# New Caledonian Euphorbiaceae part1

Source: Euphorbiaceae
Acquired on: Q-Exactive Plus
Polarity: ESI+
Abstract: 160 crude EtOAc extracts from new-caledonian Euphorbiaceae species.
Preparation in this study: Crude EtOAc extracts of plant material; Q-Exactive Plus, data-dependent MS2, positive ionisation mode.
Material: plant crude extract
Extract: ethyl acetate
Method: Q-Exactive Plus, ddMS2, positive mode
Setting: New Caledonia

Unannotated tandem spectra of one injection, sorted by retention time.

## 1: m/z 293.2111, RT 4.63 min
mz 55.0549 intens 0.21
mz 57.0342 intens 0.12
mz 67.0548 intens 0.41
mz 69.0705 intens 0.26
mz 79.0547 intens 0.28
mz 81.0704 intens 1.00
mz 83.0860 intens 0.21
mz 91.0546 intens 0.26
mz 93.0703 intens 0.40
mz 95.0495 intens 0.19
mz 95.0859 intens 0.40
mz 105.0702 intens 0.36
mz 107.0858 intens 0.31
mz 109.0650 intens 0.40
mz 109.1014 intens 0.23
mz 119.0857 intens 0.38
mz 121.1012 intens 0.24
mz 123.0806 intens 0.20
mz 123.1169 intens 0.11
mz 131.0854 intens 0.17
mz 133.1012 intens 0.30
mz 135.1168 intens 0.12
mz 137.0960 intens 0.16
mz 145.1011 intens 0.16
mz 147.1167 intens 0.24
mz 149.0960 intens 0.14
mz 159.1168 intens 0.12
mz 275.2004 intens 0.21

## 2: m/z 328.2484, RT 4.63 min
mz 55.0549 intens 0.25
mz 57.0707 intens 0.11
mz 67.0548 intens 0.37
mz 69.0706 intens 0.47
mz 74.0606 intens 0.21
mz 79.0549 intens 0.13
mz 81.0705 intens 1.00
mz 89.0601 intens 0.09
mz 91.0546 intens 0.13
mz 93.0702 intens 0.52
mz 95.0497 intens 0.10
mz 95.0858 intens 0.45
mz 98.0968 intens 0.40
mz 105.0699 intens 0.26
mz 107.0858 intens 0.35
mz 109.1015 intens 0.31
mz 111.0809 intens 0.12
mz 119.0858 intens 0.34
mz 121.1014 intens 0.26
mz 123.1170 intens 0.13
mz 131.0859 intens 0.24
mz 133.1012 intens 0.25
mz 135.1171 intens 0.41
mz 143.0854 intens 0.13
mz 145.1004 intens 0.09
mz 147.1169 intens 0.22
mz 159.1174 intens 0.13
mz 173.1325 intens 0.08

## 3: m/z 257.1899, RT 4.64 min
mz 57.0342 intens 0.13
mz 67.0549 intens 0.22
mz 69.0705 intens 0.12
mz 81.0704 intens 0.20
mz 91.0547 intens 0.10
mz 95.0859 intens 0.18
mz 117.0702 intens 0.29
mz 119.0857 intens 0.14
mz 121.1013 intens 0.14
mz 129.0699 intens 0.27
mz 131.0856 intens 0.67
mz 133.1013 intens 0.15
mz 143.0855 intens 0.22
mz 145.1012 intens 1.00
mz 146.1043 intens 0.11
mz 147.1169 intens 0.10
mz 157.1012 intens 0.43
mz 159.1169 intens 0.66
mz 169.1011 intens 0.22
mz 171.1169 intens 0.38
mz 173.1326 intens 0.32
mz 175.1118 intens 0.09
mz 183.1169 intens 0.35
mz 185.1326 intens 0.51
mz 197.1325 intens 0.26
mz 211.1475 intens 0.09
mz 239.1794 intens 0.35
mz 257.1900 intens 0.73

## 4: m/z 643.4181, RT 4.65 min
mz 227.1129 intens 0.04
mz 235.1189 intens 0.03
mz 237.1338 intens 0.23
mz 239.1125 intens 0.18
mz 241.1277 intens 0.04
mz 251.1133 intens 0.19
mz 253.1288 intens 0.47
mz 254.1310 intens 0.05
mz 255.1440 intens 0.20
mz 257.1234 intens 0.16
mz 261.1324 intens 0.04
mz 267.1072 intens 0.13
mz 267.1453 intens 0.05
mz 269.1239 intens 0.32
mz 270.1256 intens 0.04
mz 271.1383 intens 0.12
mz 273.1319 intens 0.04
mz 275.1489 intens 0.06
mz 279.1463 intens 0.04
mz 291.1447 intens 0.13
mz 291.1803 intens 0.04
mz 293.1602 intens 0.04
mz 309.1553 intens 0.07
mz 315.1812 intens 0.49
mz 316.1818 intens 0.05
mz 333.1949 intens 1.00
mz 334.1974 intens 0.17
mz 351.2014 intens 0.24

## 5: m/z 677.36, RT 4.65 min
mz 143.0002 intens 0.09
mz 155.0006 intens 0.15
mz 158.9945 intens 0.12
mz 169.0158 intens 0.15
mz 170.9949 intens 0.21
mz 173.0110 intens 0.24
mz 174.9901 intens 0.51
mz 177.0056 intens 0.09
mz 183.0316 intens 0.09
mz 185.0109 intens 0.50
mz 186.0187 intens 0.11
mz 187.0266 intens 0.12
mz 189.0057 intens 1.00
mz 199.0265 intens 0.42
mz 201.0061 intens 0.10
mz 203.0216 intens 0.50
mz 211.0266 intens 0.14
mz 213.0425 intens 0.16
mz 215.0204 intens 0.11
mz 217.0370 intens 0.11
mz 229.0364 intens 0.10
mz 239.0577 intens 0.13
mz 242.0815 intens 0.19
mz 267.0683 intens 0.22
mz 268.0704 intens 0.14
mz 269.0684 intens 0.38
mz 270.0760 intens 0.68
mz 325.0945 intens 0.13

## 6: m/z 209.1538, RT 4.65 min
mz 55.0549 intens 0.07
mz 67.0549 intens 0.34
mz 69.0705 intens 0.09
mz 79.0548 intens 0.12
mz 81.0704 intens 1.00
mz 82.0738 intens 0.05
mz 83.0861 intens 0.08
mz 93.0703 intens 0.23
mz 95.0860 intens 0.76
mz 97.0652 intens 0.09
mz 105.0702 intens 0.05
mz 107.0859 intens 0.29
mz 109.0651 intens 0.11
mz 109.1014 intens 0.18
mz 111.0808 intens 0.05
mz 117.9599 intens 0.09
mz 119.0857 intens 0.05
mz 121.1014 intens 0.11
mz 131.0856 intens 0.14
mz 133.1013 intens 0.06
mz 135.0806 intens 0.06
mz 147.1168 intens 0.08
mz 149.1326 intens 0.19
mz 151.1118 intens 0.12
mz 163.1481 intens 0.10
mz 173.1326 intens 0.23
mz 191.1430 intens 0.10
mz 209.1536 intens 0.20

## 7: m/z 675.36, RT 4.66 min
mz 201.0365 intens 0.04
mz 229.0508 intens 0.10
mz 237.0580 intens 0.07
mz 245.0475 intens 0.05
mz 249.0574 intens 0.04
mz 251.0735 intens 0.04
mz 253.0518 intens 0.04
mz 255.0663 intens 0.08
mz 265.0518 intens 0.05
mz 266.0712 intens 0.02
mz 267.0675 intens 1.00
mz 268.0703 intens 0.13
mz 269.0826 intens 0.04
mz 271.0633 intens 0.05
mz 281.0820 intens 0.02
mz 283.0614 intens 0.07
mz 284.0831 intens 0.02
mz 285.0783 intens 0.37
mz 286.0803 intens 0.05
mz 287.0731 intens 0.06
mz 307.0992 intens 0.06
mz 329.1204 intens 0.02
mz 345.1147 intens 0.02
mz 347.1299 intens 0.16
mz 348.1330 intens 0.04

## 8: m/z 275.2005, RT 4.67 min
mz 55.0550 intens 0.20
mz 67.0549 intens 0.31
mz 69.0705 intens 0.27
mz 79.0547 intens 0.26
mz 81.0704 intens 0.47
mz 83.0860 intens 0.19
mz 91.0547 intens 0.46
mz 93.0703 intens 0.39
mz 95.0859 intens 0.29
mz 105.0702 intens 0.83
mz 107.0859 intens 0.31
mz 109.0650 intens 0.14
mz 109.1015 intens 0.18
mz 117.0700 intens 0.14
mz 119.0857 intens 0.82
mz 121.1014 intens 0.30
mz 131.0856 intens 0.24
mz 133.1012 intens 1.00
mz 135.0807 intens 0.12
mz 135.1168 intens 0.17
mz 145.1011 intens 0.31
mz 147.1169 intens 0.77
mz 149.0963 intens 0.21
mz 159.1165 intens 0.29
mz 161.1319 intens 0.17
mz 173.1326 intens 0.19
mz 257.1893 intens 0.15
mz 275.2005 intens 0.91

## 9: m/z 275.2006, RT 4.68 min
mz 55.0549 intens 0.24
mz 67.0548 intens 0.32
mz 69.0704 intens 0.26
mz 79.0547 intens 0.24
mz 81.0704 intens 0.50
mz 83.0860 intens 0.16
mz 91.0546 intens 0.51
mz 93.0703 intens 0.44
mz 95.0859 intens 0.36
mz 105.0701 intens 0.81
mz 107.0858 intens 0.32
mz 109.1014 intens 0.17
mz 117.0702 intens 0.13
mz 119.0857 intens 0.80
mz 121.1012 intens 0.26
mz 131.0855 intens 0.27
mz 133.1012 intens 1.00
mz 134.1044 intens 0.16
mz 135.1168 intens 0.15
mz 145.1011 intens 0.28
mz 147.1167 intens 0.73
mz 148.1200 intens 0.14
mz 149.0960 intens 0.20
mz 159.1167 intens 0.25
mz 161.1325 intens 0.19
mz 173.1324 intens 0.17
mz 257.1900 intens 0.14
mz 275.2004 intens 0.72

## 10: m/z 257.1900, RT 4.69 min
mz 67.0549 intens 0.23
mz 69.0704 intens 0.12
mz 81.0703 intens 0.25
mz 93.0704 intens 0.13
mz 95.0859 intens 0.21
mz 105.0702 intens 0.12
mz 109.1014 intens 0.13
mz 117.0702 intens 0.24
mz 119.0857 intens 0.17
mz 121.1012 intens 0.19
mz 129.0699 intens 0.21
mz 131.0856 intens 0.64
mz 133.1012 intens 0.18
mz 143.0856 intens 0.30
mz 145.1012 intens 1.00
mz 155.0854 intens 0.14
mz 157.1011 intens 0.42
mz 159.1168 intens 0.60
mz 169.1010 intens 0.22
mz 171.1168 intens 0.42
mz 173.1324 intens 0.37
mz 183.1168 intens 0.41
mz 185.1324 intens 0.15
mz 197.1324 intens 0.36
mz 199.1474 intens 0.15
mz 239.1794 intens 0.32
mz 240.0963 intens 0.22
mz 257.1898 intens 0.79

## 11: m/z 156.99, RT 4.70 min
mz 72.9377 intens 0.03
mz 74.9381 intens 0.29
mz 78.9975 intens 0.06
mz 92.9485 intens 0.10
mz 97.0080 intens 0.18
mz 102.0918 intens 0.02
mz 106.9922 intens 0.40
mz 110.0716 intens 0.03
mz 113.9639 intens 0.03
mz 114.9654 intens 0.02
mz 115.9643 intens 1.00
mz 116.9718 intens 0.02
mz 125.0026 intens 0.59
mz 126.9554 intens 0.02
mz 133.9746 intens 0.23

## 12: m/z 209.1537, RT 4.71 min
mz 55.0549 intens 0.07
mz 67.0548 intens 0.31
mz 69.0705 intens 0.09
mz 79.0547 intens 0.11
mz 81.0704 intens 1.00
mz 82.0736 intens 0.06
mz 83.0497 intens 0.05
mz 83.0860 intens 0.08
mz 93.0703 intens 0.26
mz 95.0859 intens 0.81
mz 97.0652 intens 0.08
mz 105.0701 intens 0.06
mz 107.0858 intens 0.29
mz 109.0651 intens 0.07
mz 109.1014 intens 0.18
mz 117.9597 intens 0.18
mz 121.1011 intens 0.13
mz 131.0855 intens 0.13
mz 135.9701 intens 0.05
mz 145.1008 intens 0.06
mz 147.1168 intens 0.08
mz 149.0964 intens 0.06
mz 149.1323 intens 0.20
mz 163.1478 intens 0.09
mz 173.1323 intens 0.20
mz 191.1430 intens 0.10
mz 203.9383 intens 0.10
mz 209.1529 intens 0.20
